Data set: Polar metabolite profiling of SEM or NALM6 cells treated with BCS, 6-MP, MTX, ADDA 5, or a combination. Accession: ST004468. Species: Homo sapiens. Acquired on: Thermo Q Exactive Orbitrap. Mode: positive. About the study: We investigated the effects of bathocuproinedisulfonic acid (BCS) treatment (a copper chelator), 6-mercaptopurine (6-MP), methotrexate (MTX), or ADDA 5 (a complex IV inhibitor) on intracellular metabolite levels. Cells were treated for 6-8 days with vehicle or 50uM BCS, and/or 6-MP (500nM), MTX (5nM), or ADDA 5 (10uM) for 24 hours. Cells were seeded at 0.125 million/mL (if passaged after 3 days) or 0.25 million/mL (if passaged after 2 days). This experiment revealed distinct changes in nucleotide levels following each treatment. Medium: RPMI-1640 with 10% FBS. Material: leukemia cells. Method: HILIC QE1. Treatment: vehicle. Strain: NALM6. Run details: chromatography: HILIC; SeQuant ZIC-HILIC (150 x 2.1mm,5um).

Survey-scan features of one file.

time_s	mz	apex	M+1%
125	485.358	6.3e5	-
125	332.069	5.7e5	-
125	401.109	5.7e5	-
125	277.200	5.5e5	-
125	279.180	4.9e5	-
125	384.295	4.5e5	-
125	387.193	4.4e5	-
125	227.164	4.4e5	-
125	310.110	4.1e5	-
125	258.206	4.0e5	-
125	310.222	3.8e5	-
125	332.331	3.8e5	-
125	203.062	3.8e5	-
125	352.132	3.8e5	-
125	482.324	3.7e5	-
125	288.253	3.7e5	-
125	286.201	3.7e5	-
125	195.138	3.4e5	-
125	308.279	3.4e5	-
125	378.075	3.4e5	-
125	213.148	3.2e5	-
125	401.341	3.1e5	-
125	367.269	3.1e5	-
125	291.253	3.1e5	-
125	240.195	3.0e5	-
125	283.190	2.8e5	-
125	102.091	2.8e5	-
125	300.217	2.7e5	-
125	322.295	2.5e5	-
125	272.185	2.5e5	-
125	255.195	2.5e5	-
125	211.132	2.4e5	-
125	276.195	2.4e5	-
125	249.185	2.3e5	-
125	354.285	2.1e5	-
125	115.075	2.1e5	-
127	250.062	6.6e5	-
127	373.061	6.3e5	-
127	208.169	4.1e5	-
127	163.148	4.1e5	-
127	225.196	3.0e5	-
127	181.122	2.5e5	-
127	120.102	2.4e5	-
129	214.180	6.1e5	-
129	126.102	6.0e5	-
129	242.175	5.9e5	-
129	209.153	5.2e5	-
129	494.323	4.6e5	-
129	320.069	4.3e5	-
129	427.095	3.4e5	-
129	181.158	3.4e5	-
129	193.158	3.2e5	-
129	211.169	3.2e5	-
129	517.121	2.8e5	-
129	225.148	2.4e5	-
129	234.148	2.2e5	-
129	175.148	2.2e5	-
129	207.138	2.0e5	-
129	179.143	1.8e5	-
129	314.196	1.8e5	-
130	431.101	7.7e5	-
130	103.086	7.7e5	-
130	163.097	7.4e5	-
130	122.071	5.7e5	-
130	295.211	5.7e5	-
130	87.092	5.5e5	-
130	156.077	5.3e5	-
130	369.351	5.2e5	-
130	112.087	4.3e5	-
130	192.138	4.2e5	-
130	87.055	3.0e5	-
130	101.034	2.8e5	-
130	167.106	2.7e5	-
130	193.122	2.5e5	-
130	161.082	2.4e5	-
130	202.108	1.9e5	-
130	392.028	1.7e5	-
132	584.107	6.1e5	-
132	236.047	4.0e5	-
132	520.334	3.1e5	-
132	184.169	3.0e5	-
132	217.107	2.5e5	-
132	435.042	2.0e5	-
133	445.052	6.6e5	-
133	476.306	6.0e5	-
133	368.036	4.4e5	-
133	529.048	3.2e5	-
133	240.159	2.9e5	-
135	432.280	7.8e5	-
135	219.057	7.1e5	-
135	76.039	6.1e5	-
135	216.195	5.8e5	-
135	336.082	5.7e5	-
135	224.028	4.5e5	-
135	343.295	4.4e5	-
135	302.196	4.1e5	-
135	258.169	3.7e5	-
135	243.206	2.9e5	-
135	364.059	2.5e5	-
135	403.070	2.2e5	-
135	200.164	2.1e5	-
135	183.101	1.8e5	-
135	194.117	1.5e5	-
135	209.092	1.4e5	-
137	405.140	7.7e5	-
137	193.143	6.1e5	-
137	528.179	4.5e5	-
137	327.201	4.3e5	-
137	419.119	3.5e5	-
137	506.086	2.9e5	-
137	180.102	2.8e5	-
137	341.170	2.5e5	-
137	326.026	2.1e5	-
137	228.159	2.1e5	-
137	329.124	1.6e5	-
138	435.150	7.8e5	31
138	257.076	6.1e5	-
138	298.103	5.9e5	-
138	280.092	4.6e5	-
138	305.157	3.6e5	-
138	818.637	3.3e5	-
138	287.232	3.2e5	-
138	493.119	2.8e5	-
138	328.077	2.8e5	-
138	379.124	2.8e5	-
138	282.108	2.7e5	-
138	117.066	2.6e5	-
138	314.098	2.6e5	-
138	295.053	2.6e5	-
138	773.622	2.2e5	-
138	579.030	2.1e5	-
138	197.103	1.8e5	-
138	489.090	1.7e5	-
138	815.631	1.7e5	-
138	844.652	1.6e5	-
138	158.117	1.3e5	-
140	255.061	5.5e5	-
140	296.087	3.9e5	-
140	135.080	2.4e5	-
140	126.066	2.3e5	-
140	124.112	1.6e5	-
141	107.060	3.5e5	-
141	355.172	2.9e5	-
141	128.034	2.0e5	-
141	284.206	1.4e5	-
143	248.102	8.0e5	-
143	256.175	5.8e5	-
143	240.063	4.7e5	-
143	331.139	3.0e5	-
143	376.005	2.8e5	-
143	404.075	2.7e5	-
143	535.022	2.6e5	-
143	277.043	2.6e5	-
143	156.138	2.2e5	-
143	310.248	1.9e5	-
143	251.175	1.9e5	-
143	288.289	1.9e5	-
143	286.097	1.7e5	-
143	181.035	1.5e5	-
143	202.180	1.4e5	-
145	311.048	7.9e5	-
145	147.055	3.2e5	-
145	150.078	2.6e5	-
145	261.087	2.5e5	-
145	299.003	2.2e5	-
145	288.082	2.2e5	-
145	327.022	1.8e5	-
145	227.019	1.6e5	-
146	211.045	6.7e5	-
146	193.162	6.1e5	-
146	196.096	4.8e5	-
146	309.107	3.0e5	-
146	220.071	2.5e5	-
146	264.097	2.4e5	-
146	136.075	2.2e5	-
146	239.049	1.8e5	-
146	147.091	1.5e5	-
146	306.144	1.2e5	-
146	174.127	8.7e4	-
148	164.082	2.1e5	-
153	295.092	7.0e5	-
153	770.602	5.4e5	-
153	278.113	4.2e5	-
153	208.016	3.8e5	-
153	176.081	3.5e5	-
153	333.155	3.3e5	-
153	311.087	2.9e5	-
153	274.273	2.8e5	-
153	233.092	2.5e5	-
153	282.278	2.5e5	-
153	158.096	2.2e5	-
153	421.134	2.1e5	-
153	330.336	2.1e5	-
153	138.078	2.0e5	-
153	229.154	1.7e5	-
153	136.112	1.7e5	-
153	226.082	1.5e5	-
153	360.362	1.2e5	-
154	167.072	7.3e5	-
154	724.526	7.2e5	-
154	766.573	7.1e5	-
154	210.069	6.7e5	-
154	139.086	6.5e5	-
154	221.091	6.5e5	-
154	752.557	6.1e5	-
154	84.509	5.3e5	-
154	836.614	5.2e5	-
154	716.557	5.1e5	-
154	790.621	5.1e5	-
154	792.588	4.9e5	-
154	206.092	4.8e5	-
154	341.097	4.8e5	-
154	813.682	4.3e5	-
154	461.206	4.2e5	-
154	745.592	3.9e5	-
154	174.149	3.5e5	-
154	240.180	3.4e5	-
154	300.289	3.3e5	-
154	773.587	3.3e5	-
154	450.096	3.2e5	-
154	408.139	3.1e5	-
154	537.191	3.1e5	-
154	236.102	3.1e5	-
154	280.100	3.0e5	-
154	554.106	3.0e5	-
154	794.566	2.9e5	-
154	478.091	2.9e5	-
154	152.070	2.9e5	-
154	249.087	2.9e5	-
154	188.128	2.6e5	-
154	413.126	2.6e5	-
154	113.107	2.5e5	-
154	522.251	2.5e5	-
154	792.553	2.5e5	-
154	227.175	2.4e5	-
154	322.103	2.3e5	-
154	222.087	2.2e5	-
154	271.055	2.1e5	-
154	221.169	2.1e5	-
154	664.456	2.1e5	-
154	797.587	2.0e5	-
154	773.622	1.9e5	-
154	238.118	1.9e5	-
154	270.116	1.9e5	-
154	410.373	1.9e5	-
154	820.619	1.9e5	-
154	181.097	1.9e5	-
154	798.597	1.9e5	-
154	681.482	1.8e5	-
154	484.253	1.7e5	-
154	359.371	1.6e5	-
154	421.334	1.5e5	-
154	199.071	1.4e5	-
154	191.081	1.4e5	-
154	152.082	1.3e5	-
154	193.158	1.3e5	-
156	214.107	4.6e5	-
156	169.060	2.3e5	-
156	172.096	1.3e5	-
156	135.101	1.0e5	-
158	170.117	3.9e5	-
158	193.077	3.6e5	-
158	336.326	1.5e5	-
158	276.195	1.4e5	-
158	158.117	1.4e5	-
159	168.088	5.2e5	-
159	340.144	4.6e5	-
159	224.102	4.2e5	-
159	208.108	4.1e5	-
159	135.055	4.0e5	-
159	548.061	3.8e5	-
159	267.097	3.2e5	-
159	167.138	3.1e5	-
159	289.129	3.0e5	-
159	166.086	2.5e5	-
159	213.058	2.3e5	-
159	142.122	2.2e5	-
159	242.113	2.0e5	-
159	228.069	2.0e5	-
159	325.012	1.8e5	-
159	181.026	1.7e5	-
159	294.108	1.7e5	-
159	240.097	1.6e5	-
159	114.055	1.6e5	-
159	329.133	1.3e5	-
159	122.060	1.2e5	-
161	160.075	6.3e5	-
161	140.034	2.4e5	-
161	427.959	1.7e5	-
161	184.079	1.3e5	-
164	139.074	8.2e5	-
164	112.050	7.7e5	-
164	114.066	6.3e5	-
164	99.055	5.8e5	-
164	155.092	5.5e5	-
164	149.082	5.1e5	-
164	178.108	4.5e5	-
164	196.119	4.3e5	-
164	126.066	3.1e5	-
166	151.050	2.3e5	-
167	229.070	6.2e5	-
167	138.091	6.1e5	-
167	130.086	6.0e5	-
167	189.113	5.9e5	-
167	435.219	4.5e5	-
167	475.074	4.4e5	-
167	139.123	3.7e5	-
167	168.123	3.3e5	-
167	269.076	3.2e5	-
167	127.050	2.9e5	-
167	172.133	2.5e5	-
167	370.167	2.5e5	-
167	169.133	2.4e5	-
167	352.059	2.3e5	-
167	548.228	2.1e5	-
167	351.064	2.0e5	-
167	314.341	1.6e5	-
167	89.060	1.5e5	-
169	283.092	7.3e5	-
169	227.102	7.2e5	-
169	358.367	6.7e5	-
169	171.112	6.6e5	-
169	246.169	5.7e5	-
169	312.114	5.7e5	-
169	178.097	5.5e5	-
169	721.506	5.5e5	-
169	518.256	5.4e5	37
169	796.619	5.2e5	-
169	720.587	4.9e5	-
169	208.154	4.2e5	-
169	506.256	4.0e5	-
169	663.453	3.9e5	-
169	324.064	3.9e5	-
169	444.379	3.7e5	-
169	836.614	3.5e5	-
169	226.070	3.2e5	-
169	763.595	3.1e5	-
169	363.166	2.9e5	-
169	461.358	2.9e5	-
169	184.060	2.7e5	-
169	766.536	2.6e5	-
169	285.107	2.6e5	-
169	356.167	2.6e5	-
169	708.511	2.0e5	-
169	367.059	2.0e5	-
169	110.060	2.0e5	-
169	251.185	2.0e5	-
169	181.108	2.0e5	-
169	428.384	2.0e5	-
169	124.098	2.0e5	-
169	412.389	1.9e5	-
169	354.227	1.7e5	-
169	219.124	1.6e5	-
169	301.089	1.5e5	-
169	421.335	1.4e5	-
169	136.112	1.2e5	-
170	299.087	4.2e5	-
170	350.157	2.5e5	-
170	237.086	2.1e5	-
170	203.175	2.0e5	-
170	745.556	1.9e5	-
170	312.126	1.8e5	-
170	349.048	1.5e5	-
170	81.394	1.5e5	-
170	771.607	1.3e5	-
170	100.075	1.3e5	-
172	307.038	2.9e5	-
172	182.092	2.8e5	-
172	170.044	2.7e5	-
172	283.056	2.6e5	-
172	502.243	2.4e5	-
172	124.072	2.4e5	-
172	154.097	2.4e5	-
172	193.060	2.2e5	-
172	188.055	2.2e5	-
172	159.157	2.0e5	-
172	197.103	1.7e5	-
172	97.076	1.7e5	-
172	418.069	1.7e5	-
172	120.055	1.3e5	-
172	86.060	1.3e5	-
172	167.154	1.3e5	-
172	280.092	1.3e5	-
172	230.247	1.0e5	-
174	327.118	5.3e5	-
174	813.617	3.8e5	-
174	472.915	2.4e5	-
174	207.124	2.4e5	-
174	148.087	2.1e5	-
174	484.253	1.8e5	-
174	209.092	1.8e5	-
174	180.065	1.7e5	-
174	298.139	1.6e5	-
174	227.183	1.5e5	-
174	492.014	1.5e5	-
174	278.120	1.5e5	-
174	150.127	1.5e5	-
175	355.063	6.2e5	-
175	445.108	4.3e5	-
175	438.220	3.9e5	-
